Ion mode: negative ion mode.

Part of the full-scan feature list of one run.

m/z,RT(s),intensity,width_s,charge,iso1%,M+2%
172.831,853,3.9e1,8,-,-,-
311.170,853,1.3e1,4,-,-,-
405.259,854,4.1e1,5,-,-,-
713.176,855,1.3e1,7,-,-,-
137.008,855,2.0e1,24,-,-,-
199.855,856,2.9e1,3,-,-,-
197.854,856,1.5e1,4,-,-,-
492.109,856,5.1e0,4,-,-,-
118.927,857,1.1e1,4,-,-,-
159.870,857,1.1e1,7,-,-,-
118.902,857,9.8e0,5,-,-,-
325.185,857,4.6e1,9,-,-,-
144.920,857,2.2e1,7,-,-,-
135.901,857,8.1e0,3,-,-,-
405.273,858,4.7e1,4,-,-,-
170.835,858,5.1e1,25,-,-,-
353.205,860,2.3e1,6,-,-,-
326.192,860,1.6e1,5,-,-,-
118.930,860,1.7e1,3,-,-,-
113.925,860,1.6e1,11,-,-,-
184.860,860,1.1e1,12,-,-,-
114.939,861,1.9e1,8,-,-,-
637.161,861,1.1e1,4,-,-,-
102.939,862,1.4e1,4,-,-,-
195.813,862,1.4e1,11,-,-,-
197.808,862,1.9e1,8,-,-,-
174.827,862,1.5e1,5,-,-,-
176.859,863,8.1e0,3,-,-,-
293.175,864,2.0e1,10,-,-,-
174.831,864,1.7e1,4,-,-,-
208.827,864,1.3e1,5,-,-,-
168.838,865,3.2e1,18,-,-,-
162.839,865,1.3e1,7,-,-,-
160.840,865,1.2e1,5,-,-,-
715.177,865,5.1e0,6,-,-,-
405.268,865,5.3e1,11,-,-,-
189.851,865,9.5e0,4,-,-,-
118.924,866,1.4e1,6,-,-,-
199.800,866,4.1e0,4,-,-,-
174.866,866,1.9e1,3,-,-,-
192.830,866,1.0e1,4,-,-,-
112.986,867,1.6e1,5,-,-,-
925.220,867,9.6e0,5,-,-,-
125.872,867,7.1e0,5,-,-,-
208.818,868,1.4e1,5,-,-,-
135.894,868,1.2e1,6,-,-,-
127.875,868,6.1e0,4,-,-,-
128.928,869,6.1e0,6,-,-,-
325.184,869,5.3e1,10,1,21,-
125.927,869,2.8e1,9,-,-,-
170.834,870,4.5e1,10,-,-,-
210.819,870,1.2e1,6,-,-,-
311.176,870,8.1e0,6,-,-,-
217.859,870,7.1e0,8,-,-,-
425.114,871,6.1e0,4,-,-,-
405.263,871,4.6e1,6,-,-,-
112.982,871,1.7e1,7,-,-,-
685.484,871,1.4e1,2,-,-,-
308.746,871,1.1e1,4,-,-,-
129.934,871,4.8e0,3,-,-,-
113.923,872,1.5e1,4,-,-,-
160.849,872,1.2e1,4,-,-,-
102.952,872,9.6e0,4,-,-,-
123.899,872,8.1e0,6,-,-,-
182.856,872,7.1e0,5,-,-,-
199.853,873,4.0e1,4,-,-,-
293.178,873,2.1e1,6,-,-,-
271.220,873,9.6e0,2,-,-,-
311.167,873,7.3e0,4,-,-,-
200.859,873,2.6e1,15,-,-,-
325.180,874,5.2e1,6,-,-,-
486.285,874,1.3e1,8,-,-,-
263.160,874,1.3e1,4,-,-,-
132.897,874,6.1e0,6,-,-,-
144.921,874,2.4e1,6,-,-,-
118.904,875,1.2e1,5,-,-,-
138.871,875,6.1e0,6,-,-,-
114.934,875,1.7e1,17,-,-,-
137.005,875,1.3e1,5,-,-,-
189.848,876,6.1e0,5,-,-,-
199.856,876,2.8e1,4,-,-,-
210.819,876,9.1e0,4,-,-,-
155.866,876,8.1e0,6,-,-,-
102.942,877,1.6e1,4,-,-,-
713.171,878,1.8e1,4,-,-,-
234.813,878,1.5e1,5,-,-,-
144.919,878,1.9e1,5,-,-,-
711.509,878,1.1e1,4,-,-,-
199.802,878,1.1e1,5,-,-,-
160.839,879,7.1e0,3,-,-,-
300.877,879,5.1e0,5,-,-,-
485.283,880,3.4e1,11,-,-,-
200.854,880,2.7e1,4,-,-,-
101.932,880,1.9e1,12,-,-,-
325.185,880,5.6e1,8,-,-,-
311.176,880,9.1e0,6,-,-,-
411.241,881,6.1e0,2,-,-,-
136.891,881,3.4e1,28,-,-,-
114.933,881,2.0e1,6,-,-,-
184.876,881,5.6e0,6,-,-,-
405.266,882,3.9e1,5,-,-,-
168.837,882,2.8e1,14,-,-,-
118.925,882,1.5e1,6,-,-,-
293.179,883,2.2e1,3,-,-,-
409.248,883,2.0e1,8,-,-,-
681.283,883,1.7e1,4,-,-,-
192.929,883,5.1e0,6,-,-,-
144.926,883,2.1e1,6,-,-,-
174.863,883,1.7e1,7,-,-,-
137.011,883,1.5e1,4,-,-,-
113.925,884,1.8e1,3,-,-,-
123.900,884,8.1e0,5,-,-,-
263.170,884,1.1e1,4,-,-,-
138.886,884,1.0e1,7,-,-,-
183.854,884,9.1e0,3,-,-,-
270.861,884,6.1e0,3,-,-,-
481.340,884,5.4e0,5,-,-,-
657.411,884,5.1e0,5,-,-,-
485.278,885,3.6e1,3,-,-,-
170.834,885,3.3e1,8,-,-,-
195.803,885,1.5e1,4,-,-,-
136.890,886,3.2e1,9,-,-,-
321.218,886,1.0e1,5,-,-,-
101.931,887,2.3e1,8,-,-,-
137.006,887,1.3e1,3,-,-,-
397.227,887,1.0e1,4,-,-,-
405.271,887,4.7e1,4,-,-,-
711.492,887,1.0e1,5,-,-,-
135.896,888,1.3e1,6,-,-,-
1001.251,888,9.3e0,6,-,-,-
236.816,888,7.1e0,6,-,-,-
293.174,888,2.8e1,5,-,-,-
192.922,888,7.0e0,5,-,-,-
311.172,889,8.1e0,5,-,-,-
925.218,889,1.6e1,5,-,-,-
208.828,890,2.0e1,7,-,-,-
113.928,890,1.7e1,5,-,-,-
142.939,890,9.1e0,3,-,-,-
163.860,890,6.5e0,5,-,-,-
117.924,891,4.1e1,5,-,-,-
925.236,891,1.1e1,4,-,-,-
485.279,892,3.3e1,5,-,-,-
144.921,892,3.0e1,9,-,-,-
293.179,892,2.4e1,9,-,-,-
123.903,892,1.0e1,9,-,-,-
197.809,892,1.6e1,4,-,-,-
655.423,892,1.4e1,5,-,-,-
127.927,892,9.6e0,5,-,-,-
183.855,894,1.0e1,4,-,-,-
113.925,895,1.7e1,3,-,-,-
234.820,895,1.5e1,5,-,-,-
137.892,895,6.1e0,5,-,-,-
144.924,895,3.5e1,4,-,-,-
172.831,896,2.2e1,7,-,-,-
713.191,896,1.8e1,4,-,-,-
174.865,896,2.5e1,4,-,-,-
118.927,897,1.7e1,10,-,-,-
189.867,897,1.0e1,3,-,-,-
174.870,897,2.0e1,6,-,-,-
114.935,897,1.8e1,9,-,-,-
201.851,897,1.4e1,12,-,-,-
406.268,898,1.3e1,12,-,-,-
174.827,899,1.4e1,3,-,-,-
162.836,899,1.3e1,6,-,-,-
118.901,899,1.4e1,5,-,-,-
234.819,900,2.2e1,5,-,-,-
208.830,900,2.0e1,4,-,-,-
293.177,900,3.4e1,4,-,-,-
713.174,901,1.8e1,6,-,-,-
263.162,901,1.6e1,6,-,-,-
241.795,901,1.1e1,3,-,-,-
183.860,901,9.7e0,3,-,-,-
290.777,902,1.3e1,6,-,-,-
144.925,902,3.3e1,4,-,-,-
341.719,902,1.3e1,4,-,-,-
274.788,904,2.2e1,4,-,-,-
531.106,905,1.0e1,5,-,-,-
192.834,905,9.8e0,4,-,-,-
101.931,905,3.2e1,4,-,-,-
208.827,905,2.3e1,4,-,-,-
372.703,905,8.0e0,4,-,-,-
293.177,906,3.8e1,3,-,-,-
272.786,906,2.2e1,4,-,-,-
176.861,906,1.5e1,6,-,-,-
144.920,907,3.8e1,11,-,-,-
201.856,907,2.1e1,6,-,-,-
216.854,907,4.1e1,8,-,-,-
308.750,907,1.9e1,3,-,-,-
195.808,907,1.1e1,4,-,-,-
421.224,908,2.3e1,3,-,-,-
451.316,908,1.3e1,4,-,-,-
183.857,909,1.7e1,4,-,-,-
684.452,909,1.5e1,5,-,-,-
136.892,909,4.6e1,20,-,-,-
208.822,909,3.3e1,3,-,-,-
443.307,909,8.4e0,7,-,-,-
485.280,910,3.3e1,4,-,-,-
713.190,910,2.4e1,6,-,-,-
168.842,910,1.5e1,4,-,-,-
120.899,910,1.1e1,7,-,-,-
405.267,911,5.6e1,22,-,-,-
311.164,911,1.1e1,7,-,-,-
176.856,911,1.5e1,6,-,-,-
135.893,912,1.6e1,6,-,-,-
169.880,912,1.5e1,7,-,-,-
408.678,912,7.7e0,4,-,-,-
189.853,912,1.6e1,6,-,-,-
114.934,913,3.6e1,18,-,-,-
339.195,913,1.6e1,6,-,-,-
263.153,913,1.5e1,5,-,-,-
172.830,914,1.9e1,8,-,-,-
774.500,914,9.2e0,3,-,-,-
125.925,915,4.6e1,4,-,-,-
326.181,915,1.2e1,5,-,-,-
153.872,915,8.1e0,4,-,-,-
406.265,915,2.3e1,7,-,-,-
118.928,916,2.3e1,7,-,-,-
136.890,916,4.4e1,9,-,-,-
310.749,916,2.0e1,5,-,-,-
216.853,917,4.9e1,5,-,-,-
208.824,917,1.9e1,6,-,-,-
714.178,917,1.7e1,4,-,-,-
299.775,919,1.9e1,5,-,-,-
481.333,919,1.2e1,4,-,-,-
216.856,920,5.2e1,3,-,-,-
144.923,921,4.9e1,16,-,-,-
272.791,921,1.7e1,4,-,-,-
316.773,921,1.5e1,5,-,-,-
195.814,921,1.2e1,4,-,-,-
405.262,921,5.2e1,5,-,-,-
101.933,921,3.8e1,5,-,-,-
306.748,921,1.5e1,5,-,-,-
451.332,921,1.2e1,4,-,-,-
141.922,921,1.2e1,8,-,-,-
136.893,922,4.4e1,3,-,-,-
713.169,922,2.7e1,4,-,-,-
274.785,922,2.5e1,4,-,-,-
485.276,923,2.9e1,4,-,-,-
272.787,923,2.4e1,4,-,-,-
174.868,923,2.3e1,6,-,-,-
201.852,923,2.1e1,3,-,-,-
217.858,923,1.7e1,5,-,-,-
276.788,923,1.4e1,4,-,-,-
376.715,923,1.2e1,4,-,-,-
109.939,923,1.1e1,6,-,-,-
706.496,923,1.0e1,5,-,-,-
321.219,923,8.1e0,4,-,-,-
216.852,924,5.4e1,13,-,-,-
925.215,924,2.0e1,4,-,-,-
1001.257,924,1.1e1,4,-,-,-
132.867,924,1.1e1,4,-,-,-
747.491,925,8.1e0,3,-,-,-
713.180,926,2.6e1,3,-,-,-
123.903,926,1.8e1,3,-,-,-
197.857,926,1.8e1,4,-,-,-
326.186,926,1.8e1,9,-,-,-
283.786,926,1.2e1,4,-,-,-
339.200,926,1.2e1,4,-,-,-
160.838,926,1.0e1,3,-,-,-
397.231,926,9.1e0,6,-,-,-
683.463,927,3.2e1,11,-,-,-
308.746,927,2.5e1,5,-,-,-
691.536,927,1.1e1,7,-,-,-
144.921,928,4.0e1,20,-,-,-
113.923,928,3.3e1,13,-,-,-
390.700,928,1.2e1,4,-,-,-
486.305,928,9.1e0,4,-,-,-
217.852,929,1.7e1,2,-,-,-
294.181,929,1.6e1,3,-,-,-
197.810,929,1.4e1,6,-,-,-
483.336,930,1.8e1,10,-,-,-
325.187,931,5.1e1,4,-,-,-
114.933,931,3.8e1,14,-,-,-
421.226,931,3.2e1,3,-,-,-
210.823,931,2.3e1,8,-,-,-
714.182,931,2.1e1,6,-,-,-
123.901,931,1.4e1,3,-,-,-
627.441,931,3.0e1,5,-,-,-
184.863,932,2.1e1,7,-,-,-
118.929,933,2.6e1,13,-,-,-
925.217,933,2.2e1,3,-,-,-
312.765,933,1.4e1,3,-,-,-
274.786,933,2.5e1,15,-,-,-
339.195,934,1.5e1,12,-,-,-
119.913,934,9.1e0,5,-,-,-
726.508,935,1.1e1,4,-,-,-
293.179,935,5.2e1,15,-,-,-
135.895,936,1.9e1,4,-,-,-
202.854,936,1.2e1,4,-,-,-
263.167,936,2.3e1,9,-,-,-
406.273,937,1.8e1,6,-,-,-
926.220,937,1.7e1,9,-,-,-
383.707,937,1.3e1,6,-,-,-
381.281,938,4.5e1,4,-,-,-
395.255,938,2.1e1,8,-,-,-
714.174,938,1.7e1,4,-,-,-
308.752,938,2.7e1,12,-,-,-
272.793,939,2.4e1,5,-,-,-
276.782,939,1.4e1,4,-,-,-
627.424,939,2.2e1,8,-,-,-
102.930,939,1.3e1,7,-,-,-
174.862,940,2.8e1,8,-,-,-
173.872,940,1.1e1,4,-,-,-
234.817,940,2.9e1,9,-,-,-
714.193,940,1.8e1,4,-,-,-
135.896,940,1.4e1,7,-,-,-
197.859,940,1.4e1,4,-,-,-
160.846,941,1.5e1,5,-,-,-
321.222,941,1.0e1,4,-,-,-
101.930,941,5.1e1,25,-,-,-
216.852,941,5.1e1,11,-,-,-
114.936,941,4.1e1,11,-,-,-
925.226,942,2.3e1,4,-,-,-
283.786,942,1.4e1,5,-,-,-
201.852,943,2.9e1,4,-,-,-
471.324,943,1.6e1,3,-,-,-
167.865,943,1.1e1,5,-,-,-
113.926,944,3.7e1,21,-,-,-
118.926,944,3.1e1,7,-,-,-
218.821,944,1.6e1,8,-,-,-
275.792,944,9.1e0,5,-,-,-
114.934,945,3.6e1,19,-,-,-
197.853,945,1.8e1,4,-,-,-
141.923,945,1.7e1,9,-,-,-
160.841,945,1.4e1,5,-,-,-
310.747,946,2.1e1,5,-,-,-
274.792,946,2.0e1,8,-,-,-
1001.278,946,1.2e1,3,-,-,-
353.209,946,1.1e1,4,-,-,-
123.902,946,1.1e1,4,-,-,-
272.789,946,2.1e1,4,-,-,-
714.184,946,2.0e1,4,-,-,-
299.252,946,1.1e1,5,-,-,-
126.926,946,9.1e0,8,-,-,-
276.781,947,1.1e1,4,-,-,-
169.876,947,1.4e1,8,-,-,-
713.170,948,2.6e1,6,-,-,-
1001.252,948,1.4e1,3,-,-,-
374.133,948,7.1e0,3,-,-,-
263.167,949,2.8e1,5,-,-,-
406.266,949,2.1e1,3,-,-,-
219.837,949,1.2e1,4,-,-,-
509.332,949,1.2e1,2,-,-,-
355.158,950,5.5e1,8,-,-,-
101.933,950,4.5e1,4,-,-,-
216.849,950,3.8e1,4,-,-,-
144.921,950,3.6e1,17,-,-,-
925.220,950,2.9e1,4,-,-,-
197.810,950,2.1e1,6,-,-,-
1002.270,950,1.1e1,5,-,-,-
162.838,951,2.0e1,2,-,-,-
218.822,951,2.0e1,4,-,-,-
615.392,951,1.3e1,4,-,-,-
118.895,951,1.1e1,5,-,-,-
213.861,951,8.3e0,5,-,-,-
494.104,951,1.8e1,4,-,-,-
135.896,951,1.4e1,6,-,-,-
199.800,951,1.4e1,10,-,-,-
137.894,951,5.5e0,6,-,-,-
184.863,952,2.5e1,4,-,-,-
374.712,952,1.6e1,4,-,-,-
198.864,953,1.4e1,5,-,-,-
234.820,953,3.9e1,4,-,-,-
136.892,954,4.4e1,45,-,-,-
407.268,954,1.4e1,3,-,-,-
653.491,954,1.2e1,6,-,-,-
123.899,954,6.1e0,4,-,-,-
101.930,954,4.1e1,7,-,-,-
293.182,954,3.9e1,5,-,-,-
451.331,954,2.0e1,7,-,-,-
174.860,954,1.7e1,6,-,-,-
125.929,955,4.1e1,29,-,-,-
308.755,955,1.9e1,5,-,-,-
174.863,955,1.9e1,6,-,-,-
683.501,955,3.9e1,7,-,-,-
310.742,955,1.3e1,4,-,-,-
267.782,955,8.9e0,5,-,-,-
960.597,955,7.1e0,5,-,-,-
406.688,956,1.3e1,5,-,-,-
701.508,957,2.1e1,3,-,-,-
685.504,957,2.1e1,9,-,-,-
197.861,957,1.6e1,4,-,-,-
145.923,957,1.3e1,3,-,-,-
294.179,957,1.1e1,4,-,-,-
216.853,957,4.5e1,11,-,-,-
197.808,958,2.8e1,4,-,-,-
118.901,958,1.9e1,7,-,-,-
637.141,958,1.4e1,9,-,-,-
453.342,958,2.9e1,7,-,-,-
341.716,958,1.4e1,3,-,-,-
714.173,959,2.1e1,4,-,-,-
310.751,960,2.1e1,6,-,-,-
499.367,960,2.0e1,2,-,-,-
789.198,960,1.1e1,4,-,-,-
126.929,960,1.1e1,6,-,-,-
183.859,961,1.2e1,5,-,-,-
201.856,961,3.6e1,17,-,-,-
263.169,961,3.1e1,11,-,-,-
627.417,961,1.9e1,5,-,-,-
691.527,961,1.4e1,4,-,-,-
